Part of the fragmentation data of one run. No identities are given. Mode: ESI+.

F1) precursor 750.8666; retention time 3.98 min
# OTHER PEAKS, ≤ 25 %
258.142, 240.135, 244.130, 183.150, 226.153, 185.094, 646.349, 594.807, 258.105, 209.096, 219.078, 216.133, 231.096, 534.272, 456.200
# MAIN PEAKS, > 25 %
129.103, 226.117, 213.086

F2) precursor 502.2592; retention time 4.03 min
# OTHER PEAKS, ≤ 25 %
195.112, 254.157, 136.074, 240.136, 170.047, 130.104, 141.064, 421.164, 147.113, 120.083
# MAIN PEAKS, > 25 %
129.103, 226.120, 213.082, 245.133, 127.090, 300.158, 130.999, 185.094

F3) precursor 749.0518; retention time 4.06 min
# OTHER PEAKS, ≤ 25 %
595.308, 120.080, 313.181, 585.240, 716.299, 415.161, 130.091, 646.336, 185.094, 544.202, 534.262, 585.274
# MAIN PEAKS, > 25 %
129.102, 226.116, 244.128, 594.802, 240.133, 533.250

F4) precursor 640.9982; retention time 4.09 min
# OTHER PEAKS, ≤ 25 %
198.124, 240.135, 602.028, 369.150, 595.820, 244.126, 147.114, 213.086
# MAIN PEAKS, > 25 %
129.102, 219.076, 594.804, 216.135, 215.141, 201.084, 226.116, 387.181, 595.305, 243.140

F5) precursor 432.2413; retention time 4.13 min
# OTHER PEAKS, ≤ 25 %
347.208
# MAIN PEAKS, > 25 %
120.080, 129.101, 191.119, 130.062, 136.074, 258.122, 110.074, 143.118, 217.132, 418.240, 182.131, 329.199, 91.053, 189.126, 329.156, 225.069, 263.104

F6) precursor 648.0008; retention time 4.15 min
# MAIN PEAKS, > 25 %
173.092, 258.147, 102.057, 355.159, 240.138, 337.150, 129.103, 183.079, 254.112, 268.163, 468.253, 201.089, 373.169, 136.075, 272.125, 130.085, 276.150, 375.215

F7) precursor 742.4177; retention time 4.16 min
# MAIN PEAKS, > 25 %
129.102, 229.115, 640.865, 201.122, 640.362, 575.846, 517.301, 226.117, 205.116, 325.186, 183.111, 412.213, 460.763, 453.276, 526.307, 526.807, 626.374, 576.843

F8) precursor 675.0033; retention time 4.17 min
# OTHER PEAKS, ≤ 25 %
213.087, 675.003, 120.081, 415.167, 185.091, 227.098, 344.130, 585.243, 184.111, 243.132, 244.129, 209.091, 201.086, 345.128, 433.253, 240.132
# MAIN PEAKS, > 25 %
129.102, 226.116

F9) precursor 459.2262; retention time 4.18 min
# OTHER PEAKS, ≤ 25 %
166.061, 130.085, 129.102, 207.125, 174.090, 283.140, 263.102, 195.087, 285.135, 147.111, 225.096, 119.050, 200.101
# MAIN PEAKS, > 25 %
110.072, 136.076, 235.118, 237.122, 120.081

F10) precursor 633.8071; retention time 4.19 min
# OTHER PEAKS, ≤ 25 %
577.282, 185.131, 503.751, 203.063, 226.113, 546.296, 402.718
# MAIN PEAKS, > 25 %
120.081, 633.812, 517.305, 175.120, 129.103, 159.090, 235.105, 389.211, 261.123, 263.102, 332.122

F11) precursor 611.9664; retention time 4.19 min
# OTHER PEAKS, ≤ 25 %
238.126, 265.119, 120.081, 207.127, 246.182, 130.084, 192.100, 166.060, 193.097, 594.802, 298.169, 475.247, 200.100
# MAIN PEAKS, > 25 %
237.122, 110.071, 235.116, 136.075, 285.133

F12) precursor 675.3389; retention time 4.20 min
# OTHER PEAKS, ≤ 25 %
588.306, 519.284, 102.058, 203.107, 540.240
# MAIN PEAKS, > 25 %
129.103, 213.085, 240.136, 244.128, 216.134, 391.205, 227.104, 226.120, 130.107, 602.005, 344.122, 248.169, 214.095

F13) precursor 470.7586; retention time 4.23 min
# OTHER PEAKS, ≤ 25 %
136.076, 359.192, 233.165, 441.202, 447.275, 182.095, 238.118, 248.161, 261.152, 175.116, 237.123, 295.126, 195.088, 130.086, 222.114, 330.114
# MAIN PEAKS, > 25 %
120.080, 446.250

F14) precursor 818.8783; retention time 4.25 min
# OTHER PEAKS, ≤ 25 %
136.074, 218.149, 187.075, 333.174, 244.161, 209.096, 638.311, 472.207, 622.039, 120.083, 315.166, 643.279, 481.238
# MAIN PEAKS, > 25 %
129.102, 226.116, 818.874, 244.126, 530.183

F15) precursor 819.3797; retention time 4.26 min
# OTHER PEAKS, ≤ 25 %
385.211, 502.196, 227.120, 499.223, 401.151, 530.182, 605.858, 807.344, 643.288, 186.127, 300.157, 570.254, 218.144, 235.104
# MAIN PEAKS, > 25 %
129.102, 819.377, 226.119, 244.126

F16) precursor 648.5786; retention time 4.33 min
# OTHER PEAKS, ≤ 25 %
159.089, 567.749, 574.525, 553.239, 173.090, 186.135, 310.130, 129.101, 385.173
# MAIN PEAKS, > 25 %
185.128, 157.133, 188.070, 235.120, 110.070, 494.217, 574.033, 185.087, 213.120

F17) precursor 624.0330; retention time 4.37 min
# OTHER PEAKS, ≤ 25 %
540.006, 477.988, 558.014, 475.991, 624.034, 393.971, 455.985, 415.969, 351.958, 331.952, 289.943, 413.975, 541.010
# MAIN PEAKS, > 25 %
622.029

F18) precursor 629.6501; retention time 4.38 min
# OTHER PEAKS, ≤ 25 %
326.166, 488.155, 245.092, 261.090, 250.121
# MAIN PEAKS, > 25 %
120.081, 201.084, 136.076, 129.100, 183.151, 267.132, 173.087, 175.118, 231.115, 443.169, 226.153, 147.108, 461.197

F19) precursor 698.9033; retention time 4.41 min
# OTHER PEAKS, ≤ 25 %
213.158, 199.104, 200.175, 171.112, 294.179, 255.105, 326.186, 388.214, 576.346
# MAIN PEAKS, > 25 %
229.118, 517.805, 226.117, 129.103, 183.112, 325.186, 216.141, 247.128, 622.025

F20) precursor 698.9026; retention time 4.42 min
# OTHER PEAKS, ≤ 25 %
201.119, 517.809, 120.090, 342.195, 185.093, 325.182, 511.261, 513.261, 199.109, 439.261, 258.146, 527.320, 383.266
# MAIN PEAKS, > 25 %
229.117, 226.117, 183.111, 129.102, 230.121

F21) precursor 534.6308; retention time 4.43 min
# MAIN PEAKS, > 25 %
129.103, 227.102, 229.115, 159.089, 120.082, 110.073, 284.112, 136.074, 200.139, 201.123, 283.177, 228.136, 374.174, 275.171, 254.155, 230.128, 199.108, 502.262

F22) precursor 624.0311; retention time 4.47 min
# OTHER PEAKS, ≤ 25 %
540.005, 477.989, 558.014, 393.970, 475.992, 455.985, 413.975, 624.033, 415.970, 541.008, 289.942, 331.953, 269.937, 351.958, 290.925
# MAIN PEAKS, > 25 %
622.028

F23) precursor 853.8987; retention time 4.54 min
# OTHER PEAKS, ≤ 25 %
721.856, 722.312, 577.784, 622.028, 781.875, 120.081
# MAIN PEAKS, > 25 %
853.904, 237.122, 265.115, 589.769, 228.135, 136.076, 187.075, 266.117, 647.820, 599.284, 110.072, 200.099

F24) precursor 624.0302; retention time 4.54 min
# OTHER PEAKS, ≤ 25 %
540.004, 477.987, 558.014, 393.970, 475.993, 455.985, 541.008, 624.033, 331.953, 415.970, 413.972, 351.958, 289.942, 457.978
# MAIN PEAKS, > 25 %
622.028

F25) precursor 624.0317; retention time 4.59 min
# OTHER PEAKS, ≤ 25 %
540.004, 477.987, 558.015, 475.993, 393.970, 624.033, 413.976, 455.987, 415.973, 331.952, 289.941, 541.004, 329.956, 391.974
# MAIN PEAKS, > 25 %
622.029

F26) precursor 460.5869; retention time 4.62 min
# OTHER PEAKS, ≤ 25 %
243.132, 130.086, 261.154, 414.240, 112.085, 285.148, 249.120, 334.140, 187.106, 396.213
# MAIN PEAKS, > 25 %
120.081, 207.111, 129.105, 162.092, 244.168, 277.117, 159.112, 257.133

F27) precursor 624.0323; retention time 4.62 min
# OTHER PEAKS, ≤ 25 %
540.005, 477.989, 558.015, 475.992, 393.969, 455.985, 413.976, 624.033, 415.971, 541.003, 331.954, 351.959, 478.986, 559.019, 289.944, 457.985
# MAIN PEAKS, > 25 %
622.029

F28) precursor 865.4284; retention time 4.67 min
# OTHER PEAKS, ≤ 25 %
847.410, 376.179, 413.243
# MAIN PEAKS, > 25 %
300.153, 344.145, 185.129, 201.122, 528.262, 865.428, 562.245, 334.141, 633.290, 746.362, 676.330, 675.330, 263.102, 229.116, 634.288

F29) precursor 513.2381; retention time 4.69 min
# OTHER PEAKS, ≤ 25 %
207.122, 183.141, 229.116, 428.172, 119.050, 185.093, 400.151
# MAIN PEAKS, > 25 %
136.076, 235.118, 166.061, 120.082, 283.144, 236.115, 257.138, 127.083, 110.073, 201.120, 137.078

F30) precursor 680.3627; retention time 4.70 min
# OTHER PEAKS, ≤ 25 %
186.126, 136.075, 187.109, 235.108, 399.231, 147.115, 183.146, 443.224, 200.134, 229.154, 159.086, 110.069, 201.121
# MAIN PEAKS, > 25 %
622.025, 129.103, 412.219, 430.229, 244.162

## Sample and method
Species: Homo sapiens
MS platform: maXis
Sample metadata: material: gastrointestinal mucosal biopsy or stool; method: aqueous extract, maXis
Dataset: Human dataset
